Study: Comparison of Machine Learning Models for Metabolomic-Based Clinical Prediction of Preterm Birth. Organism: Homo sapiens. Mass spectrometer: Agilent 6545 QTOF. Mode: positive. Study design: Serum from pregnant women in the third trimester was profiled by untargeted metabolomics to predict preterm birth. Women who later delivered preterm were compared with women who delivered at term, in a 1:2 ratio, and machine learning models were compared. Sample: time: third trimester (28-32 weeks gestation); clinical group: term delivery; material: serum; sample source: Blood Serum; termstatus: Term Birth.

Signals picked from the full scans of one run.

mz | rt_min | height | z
147.030 | 1.24 | 8.3e2 | -
154.085 | 1.25 | 2.3e3 | -
270.107 | 1.25 | 1.8e3 | -
313.079 | 1.25 | 8.7e2 | -
196.042 | 1.25 | 8.5e2 | -
219.083 | 1.25 | 2.6e3 | -
324.127 | 1.25 | 1.5e3 | -
140.031 | 1.25 | 9.4e2 | -
391.075 | 1.25 | 7.0e2 | -
299.028 | 1.26 | 2.2e3 | -
240.083 | 1.26 | 1.2e3 | -
315.001 | 1.26 | 7.2e2 | -
303.029 | 1.26 | 7.2e2 | -
208.067 | 1.26 | 7.0e2 | -
155.043 | 1.26 | 6.8e2 | -
278.158 | 1.26 | 6.7e2 | -
209.089 | 1.26 | 6.4e2 | -
249.094 | 1.26 | 6.4e2 | -
174.149 | 1.26 | 4.4e3 | 1
302.120 | 1.26 | 3.2e3 | 1
204.063 | 1.26 | 2.9e3 | -
152.031 | 1.26 | 2.5e3 | -
147.076 | 1.26 | 2.3e3 | -
230.063 | 1.26 | 2.3e3 | -
172.096 | 1.26 | 2.2e3 | -
152.069 | 1.26 | 2.0e3 | -
318.078 | 1.26 | 1.9e3 | -
174.991 | 1.26 | 1.8e3 | -
204.123 | 1.26 | 1.8e3 | -
102.055 | 1.26 | 1.5e3 | -
187.108 | 1.26 | 1.4e3 | -
191.019 | 1.26 | 1.4e3 | -
332.126 | 1.26 | 1.3e3 | -
114.054 | 1.26 | 1.3e3 | -
381.134 | 1.26 | 1.3e3 | -
84.044 | 1.26 | 1.2e3 | -
293.169 | 1.26 | 1.2e3 | -
267.057 | 1.26 | 1.2e3 | -
284.169 | 1.26 | 1.2e3 | -
203.105 | 1.26 | 1.2e3 | -
224.088 | 1.26 | 1.1e3 | -
308.132 | 1.26 | 1.1e3 | -
226.106 | 1.26 | 1.0e3 | -
132.065 | 1.26 | 9.6e2 | -
172.133 | 1.26 | 9.2e2 | -
179.080 | 1.26 | 8.9e2 | -
116.106 | 1.26 | 8.8e2 | -
228.122 | 1.26 | 8.6e2 | -
143.117 | 1.26 | 8.3e2 | -
174.077 | 1.26 | 7.9e2 | -
310.145 | 1.26 | 7.8e2 | -
157.096 | 1.26 | 7.6e2 | -
149.011 | 1.26 | 7.6e2 | -
178.058 | 1.26 | 7.3e2 | -
325.158 | 1.26 | 7.2e2 | -
176.127 | 1.26 | 7.1e2 | -
217.123 | 1.26 | 7.1e2 | -
287.649 | 1.26 | 6.9e2 | -
294.100 | 1.26 | 6.4e2 | -
251.043 | 1.26 | 6.3e2 | -
339.138 | 1.26 | 6.2e2 | -
190.107 | 1.27 | 5.1e3 | 1
148.096 | 1.27 | 4.3e3 | -
174.114 | 1.27 | 4.2e3 | -
113.107 | 1.27 | 3.8e3 | -
186.112 | 1.27 | 3.8e3 | -
104.052 | 1.27 | 3.6e3 | -
232.117 | 1.27 | 3.3e3 | -
311.195 | 1.27 | 3.3e3 | 1
208.153 | 1.27 | 2.9e3 | -
216.097 | 1.27 | 2.9e3 | -
176.091 | 1.27 | 2.6e3 | -
128.070 | 1.27 | 2.3e3 | -
312.110 | 1.27 | 2.0e3 | -
126.065 | 1.27 | 1.8e3 | -
153.064 | 1.27 | 1.8e3 | -
244.124 | 1.27 | 1.8e3 | -
216.122 | 1.27 | 1.7e3 | -
160.106 | 1.27 | 1.6e3 | -
139.050 | 1.27 | 1.6e3 | -
234.097 | 1.27 | 1.6e3 | -
219.099 | 1.27 | 1.5e3 | -
227.138 | 1.27 | 1.4e3 | -
224.063 | 1.27 | 1.3e3 | -
158.091 | 1.27 | 1.3e3 | -
162.075 | 1.27 | 1.3e3 | -
259.128 | 1.27 | 1.2e3 | -
158.117 | 1.27 | 1.2e3 | -
138.090 | 1.27 | 1.2e3 | -
268.103 | 1.27 | 1.2e3 | -
246.097 | 1.27 | 1.1e3 | -
230.112 | 1.27 | 1.1e3 | -
305.083 | 1.27 | 1.1e3 | -
170.117 | 1.27 | 9.6e2 | -
153.040 | 1.27 | 9.5e2 | -
234.132 | 1.27 | 9.4e2 | -
386.199 | 1.27 | 8.9e2 | -
184.107 | 1.27 | 8.8e2 | -
56.049 | 1.27 | 8.6e2 | -
170.080 | 1.27 | 8.5e2 | -
222.131 | 1.27 | 8.2e2 | -
260.042 | 1.27 | 8.2e2 | -
206.102 | 1.27 | 8.2e2 | -
148.043 | 1.27 | 8.1e2 | -
200.123 | 1.27 | 7.7e2 | -
318.118 | 1.27 | 7.6e2 | -
337.062 | 1.27 | 7.4e2 | -
233.115 | 1.27 | 7.2e2 | -
357.164 | 1.27 | 7.1e2 | -
282.118 | 1.27 | 6.8e2 | -
250.127 | 1.27 | 6.3e2 | -
188.128 | 1.27 | 4.8e3 | -
260.112 | 1.27 | 4.5e3 | 1
344.132 | 1.27 | 4.5e3 | 1
124.075 | 1.27 | 2.8e3 | -
110.071 | 1.27 | 2.6e3 | -
100.075 | 1.27 | 2.2e3 | -
242.100 | 1.27 | 1.7e3 | -
203.138 | 1.27 | 1.7e3 | -
146.117 | 1.27 | 1.6e3 | -
198.112 | 1.27 | 1.4e3 | -
190.053 | 1.27 | 1.3e3 | -
326.122 | 1.27 | 1.3e3 | -
214.107 | 1.27 | 1.2e3 | -
299.195 | 1.27 | 1.2e3 | -
248.112 | 1.27 | 1.2e3 | -
171.148 | 1.27 | 1.2e3 | -
273.093 | 1.27 | 1.1e3 | -
227.102 | 1.27 | 9.9e2 | -
167.089 | 1.27 | 9.5e2 | -
210.111 | 1.27 | 9.0e2 | -
292.137 | 1.27 | 8.7e2 | -
103.054 | 1.27 | 7.9e2 | -
196.096 | 1.27 | 7.7e2 | -
84.080 | 1.27 | 7.7e2 | -
190.143 | 1.27 | 7.7e2 | -
254.100 | 1.27 | 7.0e2 | -
94.040 | 1.27 | 6.7e2 | -
102.091 | 1.27 | 6.7e2 | -
252.987 | 1.27 | 6.5e2 | -
98.096 | 1.27 | 6.4e2 | -
241.154 | 1.28 | 2.3e3 | -
305.119 | 1.28 | 2.1e3 | 1
110.059 | 1.28 | 1.9e3 | -
261.093 | 1.28 | 1.9e3 | -
124.086 | 1.28 | 1.6e3 | -
102.127 | 1.28 | 1.6e3 | -
236.998 | 1.28 | 1.5e3 | -
188.092 | 1.28 | 1.5e3 | -
233.099 | 1.28 | 1.5e3 | -
206.138 | 1.28 | 1.1e3 | -
120.090 | 1.28 | 1.0e3 | -
201.123 | 1.28 | 9.0e2 | -
188.006 | 1.28 | 8.9e2 | -
230.137 | 1.28 | 8.0e2 | -
219.017 | 1.28 | 7.9e2 | -
263.109 | 1.28 | 7.5e2 | -
277.088 | 1.28 | 6.7e2 | -
168.063 | 1.29 | 3.4e3 | -
221.032 | 1.29 | 2.5e3 | -
172.040 | 1.29 | 2.5e3 | -
143.032 | 1.29 | 1.3e3 | -
337.145 | 1.29 | 1.3e3 | -
226.067 | 1.29 | 7.2e2 | -
180.101 | 1.29 | 4.7e3 | -
214.068 | 1.29 | 4.1e3 | -
247.078 | 1.29 | 1.7e3 | -
184.058 | 1.29 | 1.6e3 | -
124.507 | 1.29 | 1.0e3 | -
226.068 | 1.29 | 8.1e2 | -
110.974 | 1.29 | 7.2e2 | -
226.044 | 1.29 | 7.2e2 | -
276.215 | 1.30 | 4.2e3 | 1
245.099 | 1.30 | 2.3e3 | -
89.070 | 1.30 | 1.4e3 | -
316.135 | 1.30 | 1.2e3 | -
162.017 | 1.30 | 1.0e3 | -
130.525 | 1.30 | 8.6e2 | -
103.994 | 1.30 | 8.3e2 | -
323.027 | 1.30 | 7.1e2 | -
139.074 | 1.30 | 8.0e2 | -
185.041 | 1.30 | 7.8e2 | -
150.018 | 1.31 | 2.0e3 | -
193.973 | 1.31 | 1.5e3 | -
170.012 | 1.31 | 8.0e2 | -
244.993 | 1.31 | 2.8e3 | -
174.013 | 1.31 | 8.9e2 | -
176.549 | 1.31 | 6.5e2 | -
138.053 | 1.32 | 2.1e3 | -
176.029 | 1.32 | 1.1e3 | -
234.999 | 1.32 | 1.0e3 | -
141.067 | 1.32 | 7.7e2 | -
357.006 | 1.32 | 6.2e2 | -
159.027 | 1.33 | 1.6e3 | -
159.063 | 1.34 | 2.5e3 | -
337.040 | 1.35 | 1.4e3 | -
156.138 | 1.39 | 3.2e3 | -
176.066 | 1.39 | 1.2e3 | -
112.530 | 1.39 | 1.1e3 | -
213.036 | 1.40 | 2.7e3 | -
